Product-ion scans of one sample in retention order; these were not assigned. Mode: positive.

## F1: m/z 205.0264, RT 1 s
84.9600; 100 / 98.9872; 49 / 174.9859; 42 / 116.9982; 39 / 144.9954; 25 / 135.0096; 24 / 102.9705; 20 / 163.0037; 18 / 156.9755; 16 / 184.9708; 14 / 181.0160; 9 / 138.9679; 8 / 153.0173; 6 / 120.9540; 5 / 200.9463; 5 / 120.9811; 5 / 166.9617; 4 / 81.9580; 4

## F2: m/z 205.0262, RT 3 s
84.9601; 100 / 98.9874; 41 / 116.9976; 30 / 163.0049; 26 / 102.9708; 22 / 135.0080; 22 / 174.9877; 20 / 144.9932; 18 / 184.9687; 12 / 181.0169; 10 / 156.9774; 6 / 120.9824; 5 / 153.0220; 4 / 138.9684; 4

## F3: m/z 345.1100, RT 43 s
132.0461; 100 / 224.0826; 38 / 206.0725; 17 / 249.1138; 10 / 201.1265; 10 / 231.1029; 8 / 86.0979; 8 / 188.0609; 8 / 133.0490; 8 / 303.0885; 7 / 170.0518; 6 / 275.0904; 6 / 248.0858; 5 / 131.0485; 4 / 150.0580; 4 / 172.0394; 3 / 321.0962; 3 / 160.0659; 3 / 285.0771; 3 / 294.0011; 3 / 275.9832; 3 / 155.1203; 3 / 257.9757; 3 / 225.0857; 2 / 257.0904; 2 / 230.0741; 2 / 243.0178; 2 / 158.0513; 2 / 242.0937; 2 / 134.0504; 2 / 266.0990; 2 / 142.0535; 2

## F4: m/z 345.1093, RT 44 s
132.0456; 100 / 224.0832; 43 / 206.0718; 16 / 249.1138; 13 / 188.0623; 10 / 133.0477; 9 / 303.0879; 8 / 275.9871; 8 / 275.0933; 6 / 201.1238; 5 / 231.1022; 5 / 150.0588; 4 / 248.0818; 4 / 86.0967; 4 / 105.0351; 4 / 242.0916; 3 / 321.0975; 3 / 170.0518; 3 / 225.0860; 3 / 160.0670; 3 / 189.0386; 2 / 85.0274; 2 / 131.0508; 2 / 163.0768; 2 / 221.9539; 2 / 257.0860; 2 / 140.0407; 2 / 266.1016; 2 / 294.0004; 2 / 257.9762; 2 / 127.0884; 2 / 142.0865; 2 / 189.0911; 2 / 84.0775; 2

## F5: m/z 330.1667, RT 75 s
149.0612; 100 / 105.0346; 32 / 224.0234; 14 / 187.1072; 14 / 206.0156; 12 / 86.0976; 11 / 196.0314; 10 / 180.0359; 9 / 242.0343; 8 / 286.9359; 7 / 198.0457; 7 / 197.1299; 7 / 248.0360; 6 / 187.9985; 6 / 214.0427; 6 / 134.0614; 4 / 288.9285; 4 / 215.1395; 4 / 258.9379; 4 / 98.9872; 4 / 141.1044; 4 / 222.9435; 4 / 247.0461; 3 / 106.0498; 3 / 178.0234; 3 / 195.0041; 3 / 84.9615; 3 / 146.0620; 3 / 72.0799; 3 / 176.0192; 3 / 176.9917; 3

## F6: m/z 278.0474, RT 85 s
210.0450; 100 / 192.0346; 77 / 228.0570; 63 / 234.9536; 53 / 120.0815; 38 / 174.0246; 30 / 254.0352; 23 / 252.9642; 15 / 245.0318; 11 / 162.0266; 11 / 180.0342; 10 / 236.0248; 9 / 218.0155; 9 / 199.0294; 7 / 181.0187; 7 / 193.0370; 7 / 183.0336; 7 / 216.9449; 6 / 201.0461; 6 / 147.0932; 6 / 235.9545; 6 / 236.9526; 6 / 211.0493; 5 / 229.0609; 5 / 258.9686; 5 / 198.0442; 5 / 179.0050; 4 / 166.0900; 4 / 165.0238; 4 / 272.0501; 4 / 198.9327; 4 / 103.0545; 4 / 163.0075; 4 / 146.0606; 4 / 105.0340; 3 / 272.0132; 3

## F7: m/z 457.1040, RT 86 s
254.0353; 100 / 210.0456; 55 / 228.0561; 43 / 192.0341; 40 / 236.0247; 39 / 415.0835; 24 / 272.0447; 23 / 218.0155; 18 / 397.0707; 14 / 327.1043; 12 / 296.0592; 11 / 345.1125; 11 / 174.0217; 9 / 255.0402; 7 / 224.0318; 6 / 371.0876; 6 / 416.0784; 6 / 274.0336; 5 / 211.0487; 5 / 229.0558; 5 / 105.0329; 5 / 328.0993; 5 / 353.0841; 5 / 238.0762; 5 / 253.9893; 4 / 237.0237; 4 / 221.0854; 4 / 256.0386; 4 / 219.0002; 4

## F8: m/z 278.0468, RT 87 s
210.0457; 100 / 192.0344; 72 / 228.0564; 69 / 234.9520; 67 / 174.0243; 36 / 254.0335; 25 / 120.0811; 20 / 252.9651; 18 / 162.0239; 16 / 236.0243; 15 / 180.0348; 15 / 199.0294; 13 / 245.0329; 10 / 216.9419; 10 / 105.0367; 10 / 163.0061; 10 / 201.0448; 9 / 181.0190; 9 / 183.0347; 9 / 165.0269; 8 / 211.0493; 8 / 272.0459; 7 / 147.0913; 6 / 218.0134; 6 / 227.0213; 6 / 236.9517; 5 / 193.0368; 5 / 233.9695; 5 / 175.0247; 5 / 258.9641; 5 / 198.9364; 5 / 146.0612; 5 / 98.9853; 4 / 222.0488; 4 / 233.0615; 4 / 149.0234; 4

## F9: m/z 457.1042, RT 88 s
254.0347; 100 / 236.0258; 67 / 210.0450; 57 / 228.0553; 40 / 192.0347; 34 / 415.0836; 30 / 272.0468; 28 / 218.0150; 23 / 397.0723; 17 / 255.0386; 15 / 327.1030; 13 / 345.1141; 12 / 229.0607; 10 / 398.0774; 9 / 105.0345; 9 / 193.0356; 8 / 174.0226; 8 / 416.0866; 7 / 378.8771; 6 / 273.0445; 5 / 296.0567; 5 / 417.0909; 5 / 368.8763; 5 / 371.0883; 4 / 224.0300; 4 / 237.0272; 4 / 396.8768; 4 / 318.0252; 4

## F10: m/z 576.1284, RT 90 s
415.0815; 100 / 254.0357; 91 / 236.0232; 50 / 272.0443; 39 / 210.0455; 37 / 397.0723; 35 / 345.1123; 32 / 327.1044; 30 / 472.0216; 29 / 228.0555; 24 / 218.0136; 22 / 192.0342; 17 / 416.0874; 16 / 371.0893; 16 / 224.0296; 13 / 398.0747; 11 / 255.0359; 11 / 454.0157; 10 / 353.0842; 10 / 419.0629; 8 / 416.0468; 8 / 417.0895; 8 / 379.0626; 7 / 453.9518; 7 / 276.0185; 6 / 237.0280; 5 / 180.0694; 5 / 346.1187; 5 / 383.0663; 5 / 358.0603; 5 / 256.0420; 5 / 351.0697; 4 / 376.0809; 4 / 174.0282; 4 / 389.0454; 4

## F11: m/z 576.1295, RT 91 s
254.0346; 100 / 415.0840; 98 / 236.0234; 50 / 397.0723; 40 / 272.0442; 30 / 327.1034; 27 / 210.0454; 27 / 228.0544; 26 / 416.0847; 26 / 345.1125; 17 / 472.0215; 16 / 192.0324; 11 / 454.0132; 10 / 218.0133; 10 / 371.0928; 10 / 398.0755; 10 / 383.0787; 8 / 276.0170; 8 / 417.0896; 8 / 255.0372; 7 / 376.0759; 7 / 346.1149; 7 / 353.0823; 6 / 453.9524; 5 / 471.0429; 4 / 309.0931; 4 / 211.0463; 4 / 287.0996; 4 / 277.0879; 4 / 229.0614; 4 / 358.0672; 4 / 471.0189; 4

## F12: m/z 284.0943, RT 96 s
91.0546; 100 / 259.0776; 59 / 277.0869; 53 / 236.0607; 40 / 142.0197; 39 / 203.0354; 38 / 160.0297; 36 / 221.0449; 34 / 195.0721; 28 / 210.0455; 23 / 116.0025; 22 / 130.0506; 22 / 206.0510; 22 / 260.0654; 21 / 224.0623; 21 / 192.0350; 18 / 270.0768; 17 / 151.0496; 15 / 185.0240; 14 / 97.9924; 14 / 198.0532; 14 / 124.0070; 14 / 134.0150; 13 / 105.0336; 13 / 238.0799; 13 / 218.0504; 13 / 158.0125; 12 / 152.0320; 12 / 123.0535; 11 / 169.0587; 11 / 228.0558; 11 / 198.0272; 10 / 196.0569; 10 / 92.0576; 9 / 209.0479; 9 / 199.0290; 9

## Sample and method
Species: Homo sapiens
Instrument: impact
Material: Urine
Clinical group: type 1 diabetes
Method: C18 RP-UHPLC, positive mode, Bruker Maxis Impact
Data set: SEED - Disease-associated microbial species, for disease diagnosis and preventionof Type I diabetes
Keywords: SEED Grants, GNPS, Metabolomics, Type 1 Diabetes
